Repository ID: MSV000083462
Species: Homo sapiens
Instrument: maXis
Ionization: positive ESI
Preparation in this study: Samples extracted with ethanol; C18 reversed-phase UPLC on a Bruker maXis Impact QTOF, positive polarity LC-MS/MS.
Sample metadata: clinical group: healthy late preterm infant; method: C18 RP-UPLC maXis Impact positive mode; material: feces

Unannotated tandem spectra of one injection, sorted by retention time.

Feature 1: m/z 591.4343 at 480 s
411.368, 100; 412.372, 35; 589.437, 23; 413.375, 5; 429.380, 4; 591.441, 2

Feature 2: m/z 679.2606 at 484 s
365.141, 100; 337.109, 49; 366.144, 19; 677.491, 12; 338.111, 9; 367.149, 3; 337.208, 2

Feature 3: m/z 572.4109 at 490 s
337.108, 100; 261.112, 64; 117.091, 42; 365.137, 42; 313.203, 24; 389.257, 18; 133.086, 18; 505.344, 18; 563.387, 16; 569.393, 16

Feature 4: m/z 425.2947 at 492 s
425.293, 100; 180.992, 39; 152.997, 8; 162.982, 7; 199.001, 5; 105.037, 4; 135.119, 4

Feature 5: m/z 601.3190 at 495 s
601.319, 100; 315.100, 38; 545.256, 17; 259.037, 15; 527.245, 14; 179.070, 12; 499.249, 11; 471.183, 10; 546.259, 5; 316.103, 5

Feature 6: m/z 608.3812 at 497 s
608.382, 100; 411.144, 15; 367.120, 12; 357.268, 11; 85.104, 11; 605.337, 10; 323.089, 9; 401.299, 9; 605.441, 9; 411.367, 8

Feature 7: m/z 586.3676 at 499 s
586.368, 100; 583.397, 27; 401.294, 15; 582.893, 9; 323.087, 8; 357.266, 8; 125.002, 8; 367.115, 7; 445.319, 7; 339.250, 6

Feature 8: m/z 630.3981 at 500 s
630.392, 100; 489.341, 12; 367.116, 12; 323.088, 7; 445.316, 7; 169.030, 6; 411.140, 6; 401.292, 6; 85.105, 5; 499.201, 5

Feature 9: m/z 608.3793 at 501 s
608.378, 100; 401.289, 8; 323.093, 8; 445.321, 8; 411.145, 8; 169.029, 8; 489.342, 7; 367.113, 7; 499.194, 6; 125.000, 6

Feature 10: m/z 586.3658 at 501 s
586.364, 100; 323.090, 11; 401.289, 10; 357.262, 9; 583.421, 9; 583.899, 8; 133.087, 7; 455.170, 6; 117.092, 6; 445.316, 6

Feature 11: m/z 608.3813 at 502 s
608.377, 100; 445.318, 16; 367.117, 10; 489.345, 9; 401.293, 9; 323.092, 9; 283.265, 8; 533.375, 7; 125.001, 7; 455.168, 6

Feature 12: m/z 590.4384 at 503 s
587.421, 100; 588.424, 40; 586.864, 30; 108.088, 19; 175.135, 17; 117.092, 16; 157.123, 11; 587.872, 10; 411.363, 10; 115.076, 8

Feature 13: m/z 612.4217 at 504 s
612.422, 100; 609.382, 24; 608.879, 20; 609.340, 7; 609.882, 5; 610.384, 4; 610.352, 4; 534.373, 4; 89.062, 4; 175.132, 3

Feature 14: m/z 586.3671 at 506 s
586.366, 100; 445.319, 9; 489.347, 9; 533.377, 9; 411.142, 8; 367.117, 8; 401.291, 7; 577.398, 7; 507.275, 5; 125.001, 5

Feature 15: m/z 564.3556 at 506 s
564.352, 100; 323.086, 14; 401.288, 14; 207.138, 12; 489.346, 11; 445.317, 10; 561.428, 9; 411.144, 9; 125.000, 8; 455.166, 8

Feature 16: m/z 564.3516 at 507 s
564.350, 100; 207.138, 12; 489.341, 10; 445.319, 9; 411.142, 8; 367.115, 7; 125.002, 7; 323.090, 7; 533.369, 6; 133.087, 6

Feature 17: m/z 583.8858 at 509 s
577.406, 100; 133.088, 98; 411.138, 94; 489.347, 89; 533.369, 82; 445.321, 81; 367.119, 74; 559.388, 70; 543.220, 66; 455.170, 60

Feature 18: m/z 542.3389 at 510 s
542.338, 100; 445.315, 17; 323.089, 17; 455.173, 13; 533.372, 13; 367.117, 13; 337.111, 10; 357.268, 10; 499.195, 10; 401.289, 9

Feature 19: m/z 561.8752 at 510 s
207.138, 100; 445.319, 52; 559.423, 43; 411.142, 43; 125.001, 38; 323.089, 29; 251.129, 28; 401.286, 27; 367.121, 26; 533.372, 26

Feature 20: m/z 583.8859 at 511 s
489.342, 100; 533.371, 88; 577.395, 71; 401.295, 67; 411.141, 64; 445.318, 62; 125.001, 53; 367.120, 49; 267.158, 47; 559.389, 46

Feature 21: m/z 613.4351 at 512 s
613.438, 100; 611.414, 56; 611.917, 30; 610.365, 7; 317.179, 5; 125.000, 5; 89.062, 5; 599.436, 4

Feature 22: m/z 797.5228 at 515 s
797.523, 100; 445.319, 7; 401.289, 6; 323.088, 5; 367.117, 4; 489.344, 3; 795.558, 3; 337.108, 2; 184.075, 2; 446.314, 2

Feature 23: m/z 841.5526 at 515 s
841.549, 100; 367.119, 6; 445.320, 5; 489.346, 4; 323.092, 2; 839.571, 2; 411.144, 2; 401.290, 2; 507.278, 1; 490.351, 1

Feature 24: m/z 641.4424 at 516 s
641.443, 100; 325.201, 10; 337.106, 8; 638.392, 3; 175.133, 3; 389.253, 3; 639.408, 3; 117.093, 2; 447.294, 2; 639.455, 2

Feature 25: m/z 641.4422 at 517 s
641.442, 100; 325.200, 9; 337.108, 7; 117.093, 3; 447.294, 3; 326.207, 3; 505.338, 3; 175.134, 2; 233.176, 2; 338.110, 2

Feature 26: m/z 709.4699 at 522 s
365.139, 100; 709.470, 90; 366.143, 19; 357.263, 11; 401.290, 8; 707.495, 7; 707.414, 7; 337.107, 5; 323.086, 4; 279.064, 3

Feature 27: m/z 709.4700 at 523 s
365.139, 100; 709.471, 82; 366.143, 19; 357.264, 8; 707.407, 6; 279.063, 6; 401.291, 6; 707.495, 5; 437.233, 3; 337.105, 3

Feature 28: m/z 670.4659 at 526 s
670.464, 100; 667.453, 5; 667.516, 5; 365.142, 4; 117.091, 3; 175.136, 2; 447.297, 2; 325.204, 2; 668.456, 2; 389.254, 2

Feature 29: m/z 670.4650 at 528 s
670.463, 100; 365.141, 3; 117.092, 3; 175.132, 3; 667.449, 3; 389.256, 2; 667.524, 2; 325.201, 2; 668.520, 2; 447.298, 2

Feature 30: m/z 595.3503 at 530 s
595.351, 100; 593.339, 27; 539.288, 13; 133.088, 5; 537.268, 4; 337.102, 4; 540.289, 4; 283.153, 3; 593.442, 3; 323.086, 3
